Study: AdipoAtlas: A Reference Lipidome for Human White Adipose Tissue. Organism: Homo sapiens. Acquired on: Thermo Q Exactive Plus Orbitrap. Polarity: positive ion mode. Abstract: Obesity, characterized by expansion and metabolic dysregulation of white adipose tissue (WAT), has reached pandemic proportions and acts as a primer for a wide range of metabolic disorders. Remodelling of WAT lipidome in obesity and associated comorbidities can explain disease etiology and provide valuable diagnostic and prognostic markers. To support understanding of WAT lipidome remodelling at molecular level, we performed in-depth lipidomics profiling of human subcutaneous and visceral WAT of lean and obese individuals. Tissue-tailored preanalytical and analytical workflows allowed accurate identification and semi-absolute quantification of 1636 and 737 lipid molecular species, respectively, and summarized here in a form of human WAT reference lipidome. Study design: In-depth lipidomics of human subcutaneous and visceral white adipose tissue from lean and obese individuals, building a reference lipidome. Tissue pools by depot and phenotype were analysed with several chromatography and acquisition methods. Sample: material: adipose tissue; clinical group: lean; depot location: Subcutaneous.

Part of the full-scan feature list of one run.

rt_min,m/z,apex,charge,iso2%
17.04,158.027,1.3e7,-,-
17.07,158.027,1.2e7,-,-
17.09,753.613,2.4e8,1,-
17.09,664.457,3.3e7,-,-
17.09,775.594,1.6e7,-,-
17.09,556.493,9.3e6,1,7
17.09,717.590,7.3e6,1,10
17.09,521.456,6.0e6,1,-
17.09,690.543,5.9e6,1,-
17.10,100.076,6.5e6,-,-
17.12,663.453,7.3e7,-,-
17.12,755.619,2.6e7,1,-
17.12,752.606,1.5e7,-,-
17.12,680.480,1.4e7,1,-
17.12,720.553,1.1e7,-,-
17.12,810.600,8.9e6,1,14
17.12,665.460,8.6e6,1,3
17.12,776.598,6.9e6,-,-
17.12,100.076,6.6e6,-,-
17.13,716.558,1.6e7,1,10
17.15,158.027,1.3e7,-,-
17.17,158.027,1.2e7,-,-
17.20,766.574,1.1e8,1,12
17.20,746.569,1.2e7,1,-
17.21,792.589,2.8e7,1,14
17.23,100.076,6.3e6,-,-
17.24,788.556,9.4e6,-,-
17.30,158.027,1.3e7,-,-
17.36,582.509,7.8e6,-,-
17.37,724.527,2.2e7,1,10
17.37,750.543,9.0e6,1,-
17.38,100.076,6.3e6,-,-
17.43,794.605,2.1e7,1,12
17.47,158.027,1.3e7,-,-
17.49,100.076,6.8e6,-,-
17.50,742.574,1.1e8,1,11
17.50,768.590,4.4e7,1,12
17.50,764.556,1.2e7,1,-
17.50,538.519,7.0e6,1,7
17.54,158.027,1.4e7,-,-
17.54,216.085,8.9e6,-,-
17.60,144.982,7.2e6,-,-
17.65,834.600,1.0e7,1,-
17.65,590.512,9.1e6,1,7
17.65,568.530,9.0e6,-,-
17.65,550.519,8.2e6,1,-
17.67,158.027,1.4e7,1,-
17.71,744.590,2.1e7,1,13
17.71,770.606,1.1e7,1,-
17.78,158.027,1.3e7,1,-
17.80,731.605,4.7e7,1,10
17.81,184.073,5.9e6,-,-
17.86,760.584,6.0e8,1,12
17.86,734.569,1.5e8,1,11
17.86,184.073,9.5e6,1,-
17.87,782.566,1.8e7,1,11
17.88,100.076,6.2e6,-,-
17.93,100.076,6.2e6,-,-
17.96,811.603,5.8e7,-,-
17.96,100.076,7.1e6,-,-
17.96,757.621,6.2e6,1,12
18.00,810.600,1.2e8,-,-
18.00,812.605,1.6e7,-,-
18.03,158.027,1.4e7,1,-
18.07,832.582,7.2e6,-,-
18.07,836.615,6.3e6,-,-
18.11,768.553,6.3e6,1,15
18.19,786.600,1.7e8,1,13
18.19,100.076,6.8e6,-,-
18.26,808.582,1.8e7,1,-
18.27,158.027,1.4e7,-,-
18.36,563.465,1.2e7,1,7
18.36,100.076,7.1e6,-,-
18.37,523.472,1.4e7,1,-
18.39,214.090,2.2e8,-,-
18.39,158.027,1.5e7,-,-
18.39,216.085,1.0e7,-,-
18.41,584.525,5.5e7,1,8
18.41,589.480,3.5e7,1,8
18.41,549.488,2.9e7,1,8
18.41,558.509,1.5e7,1,7
18.44,100.076,6.3e6,-,-
18.47,100.076,6.5e6,-,-
18.50,100.076,7.1e6,-,-
18.54,744.590,6.1e7,1,10
18.57,812.616,2.2e7,1,-
18.57,766.571,7.8e6,1,-
18.63,100.076,6.8e6,-,-
18.64,718.574,2.8e7,1,-
18.64,794.605,1.9e7,1,11
18.64,774.600,7.3e6,1,-
18.64,610.540,5.1e7,-,-
18.64,615.496,3.3e7,1,9
18.64,641.511,1.8e7,-,-
18.64,575.503,1.5e7,1,9
18.64,702.543,6.5e6,1,10
18.69,611.544,2.0e7,1,4
18.70,636.556,2.7e7,1,-
18.70,642.514,7.1e6,1,6
18.72,100.076,6.2e6,-,-
18.74,752.558,1.6e7,1,13
18.74,772.622,5.8e6,1,-
18.78,746.606,1.7e7,1,12
18.85,158.027,1.2e7,-,-
18.86,770.605,1.6e7,1,-
18.86,720.590,6.4e6,1,-
18.88,144.982,7.4e6,-,-
19.02,214.090,2.1e8,-,-
19.02,216.085,9.7e6,-,-
19.05,811.668,1.8e7,1,14
19.05,833.650,6.0e6,1,13
19.06,100.076,6.9e6,-,-
19.15,781.619,6.9e6,-,-
19.15,100.076,6.3e6,-,-
19.17,760.640,1.4e7,-,-
19.20,759.637,2.9e7,-,-
19.20,100.076,6.4e6,-,-
19.28,788.616,8.1e7,1,12
19.28,762.600,1.6e7,1,12
19.28,785.652,1.4e7,1,12
19.28,810.598,1.1e7,1,11
19.28,100.076,6.7e6,-,-
19.50,214.090,2.2e8,-,-
19.50,158.027,1.6e7,-,-
19.54,100.076,6.8e6,-,-
19.59,158.027,1.5e7,-,-
19.60,603.534,1.8e7,-,-
19.63,638.571,6.4e7,1,12
19.63,641.581,5.8e7,1,8
19.63,606.544,1.7e7,1,-
19.64,612.556,1.3e8,1,8
19.64,577.519,6.5e7,1,8
19.64,617.511,4.6e7,1,9
19.64,643.527,2.1e7,1,14
19.64,646.537,1.9e7,1,8
19.64,339.289,1.6e7,1,3
19.64,313.273,1.5e7,1,2
19.64,551.503,1.5e7,1,8
19.64,586.540,1.5e7,1,8
19.64,604.538,8.0e6,1,-
19.64,591.496,6.3e6,-,-
19.66,158.027,1.5e7,1,-
19.71,100.076,7.4e6,-,-
19.73,578.587,1.3e7,1,8
19.81,773.652,6.0e6,-,-
19.89,198.185,1.3e7,-,-
19.89,799.668,6.6e6,-,-
19.91,158.027,1.6e7,-,-
19.92,144.982,7.7e6,-,-
19.95,772.621,6.9e6,1,-
20.08,100.076,7.0e6,-,-
20.11,158.027,1.4e7,-,-
20.12,835.666,2.2e7,1,13
20.13,813.684,7.9e7,1,14
20.21,100.076,7.3e6,-,-
20.24,158.027,1.5e7,1,-
20.35,787.668,6.1e7,1,13
20.37,158.027,1.5e7,-,-
20.41,809.650,1.6e7,1,-
20.49,158.027,1.6e7,-,-
20.61,144.982,7.0e6,-,-
20.62,100.076,6.3e6,-,-
20.62,632.634,9.5e6,1,11
20.64,214.090,2.3e8,-,-
20.71,158.027,1.6e7,-,-
20.72,144.982,7.0e6,-,-
20.74,645.543,1.3e7,1,9
20.74,640.587,7.2e6,1,9
20.75,214.090,2.3e8,-,-
20.81,606.618,1.0e7,1,9
20.83,100.076,6.7e6,-,-
20.89,802.687,6.9e6,-,-
20.94,214.090,2.2e8,-,-
20.94,158.027,1.6e7,-,-
20.95,801.684,1.3e7,-,-
21.08,100.076,6.7e6,-,-
21.09,158.027,1.6e7,1,-
21.20,214.090,2.4e8,-,-
21.21,158.027,1.6e7,-,-
21.25,158.027,1.5e7,-,-
21.32,158.027,1.7e7,1,-
21.37,158.027,1.7e7,-,-
21.43,815.700,3.2e7,1,14
21.43,837.681,1.2e7,1,-
21.54,158.027,1.6e7,-,-
21.66,158.027,1.6e7,-,-
21.68,144.982,6.6e6,-,-
21.72,198.185,1.4e7,-,-
21.72,100.076,7.4e6,-,-
21.74,158.027,1.6e7,-,-
21.84,158.027,1.7e7,1,5
21.85,214.090,2.4e8,-,-
21.86,216.085,1.1e7,-,-
21.90,214.090,2.4e8,-,-
21.96,158.027,1.5e7,-,-
22.09,214.090,2.3e8,-,-
22.09,216.085,1.1e7,-,-
22.09,158.027,1.7e7,-,-
22.17,216.085,1.1e7,-,-
22.30,214.090,2.4e8,-,-
